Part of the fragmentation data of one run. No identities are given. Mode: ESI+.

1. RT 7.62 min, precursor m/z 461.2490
strong (>30%): 398.190 416.206 416.227 444.201 444.216 461.255
medium (5-30%): 155.087 156.062 156.072 158.082 211.126 213.138 215.154 228.094 243.146 254.072 271.168 352.108 399.277 407.272 420.225 426.201

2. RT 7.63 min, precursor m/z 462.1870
strong (>30%): 156.063 398.207 430.185 444.201 444.225
medium (5-30%): 112.076 156.075 158.080 233.156 254.069 254.101 271.170 273.190 288.031 328.154 340.172 342.213 360.181 384.144 416.224 430.211 445.207

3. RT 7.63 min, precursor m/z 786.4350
strong (>30%): 134.057 134.064 152.073
medium (5-30%): 152.066 153.071 223.174 231.129 266.101 365.249 422.251 467.324 532.207 617.395 618.375 636.375 637.397 654.393 705.011 745.426 745.452 751.421 769.440

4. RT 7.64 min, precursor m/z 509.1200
strong (>30%): 265.106
medium (5-30%): 149.019 200.049 205.045 205.052 205.063 207.064 263.091 265.149 266.103 272.136 329.197 408.076 411.298 416.187 446.213 464.296 469.255 469.300 475.169 491.236 491.279

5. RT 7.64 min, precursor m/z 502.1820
strong (>30%): 484.192
medium (5-30%): 125.033 133.106 415.176 443.166 461.791 485.190 485.212
weak (<5%): 85.033 109.023 136.083 191.151 274.909 276.972 375.205 409.707

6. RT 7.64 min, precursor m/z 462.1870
strong (>30%): 156.067 444.205
medium (5-30%): 105.068 119.083 141.095 156.060 157.073 158.088 232.152 236.176 248.148 342.210 376.202 384.157 388.210 398.196 402.200 403.215 421.282 430.182 445.190 445.226

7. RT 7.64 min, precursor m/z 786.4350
strong (>30%): 134.061 152.071
medium (5-30%): 175.146 223.165 351.078 414.237 443.205 463.745 480.275 509.152 510.881 544.242 550.292 606.181 619.397 655.397 659.304 661.398 744.446 761.820 769.444 786.441

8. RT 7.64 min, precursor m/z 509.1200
strong (>30%): 265.112
medium (5-30%): 207.064 221.116 257.162 263.091 263.104 265.097 265.133 266.111 274.168 277.225 283.109 308.144 321.165 328.179 341.136 378.244 379.183 385.184 452.083 463.344 491.284

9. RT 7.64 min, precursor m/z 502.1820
strong (>30%): 484.198
medium (5-30%): 145.106 212.207 244.138 255.149 294.085 298.229 301.188 302.107 304.762 311.215 315.116 334.665 345.121 391.100 403.237 456.274 462.260 466.189 485.202 486.316
weak (<5%): 335.286

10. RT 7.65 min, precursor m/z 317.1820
strong (>30%): 145.098 145.105 159.120 243.209 243.222 271.202 271.217
medium (5-30%): 95.093 107.084 109.101 155.089 161.135 171.117 183.051 211.119 229.201 230.194 244.217 272.203 272.213 299.257 317.184

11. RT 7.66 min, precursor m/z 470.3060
strong (>30%): 87.049 89.064 99.045 101.099 117.089 145.104 147.125 169.098 204.144 233.084 272.128 283.250 289.078 311.167 315.233 343.207 349.149 365.207 394.260 423.250 429.225 435.331

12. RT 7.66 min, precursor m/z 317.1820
strong (>30%): 145.101 159.118 271.205
medium (5-30%): 135.114 143.091 146.107 147.117 157.100 161.146 162.105 167.100 173.130 187.155 193.107 197.137 227.174 243.213 272.211 281.140 299.258 300.258 301.183

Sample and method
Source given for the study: cover crops
Preparation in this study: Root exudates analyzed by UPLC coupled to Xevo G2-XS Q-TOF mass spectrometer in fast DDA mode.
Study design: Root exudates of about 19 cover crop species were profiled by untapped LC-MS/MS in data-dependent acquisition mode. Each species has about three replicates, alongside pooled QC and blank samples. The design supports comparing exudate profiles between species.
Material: root exudate
Title: CoverCrop RootExudates LCMS/MS DDA
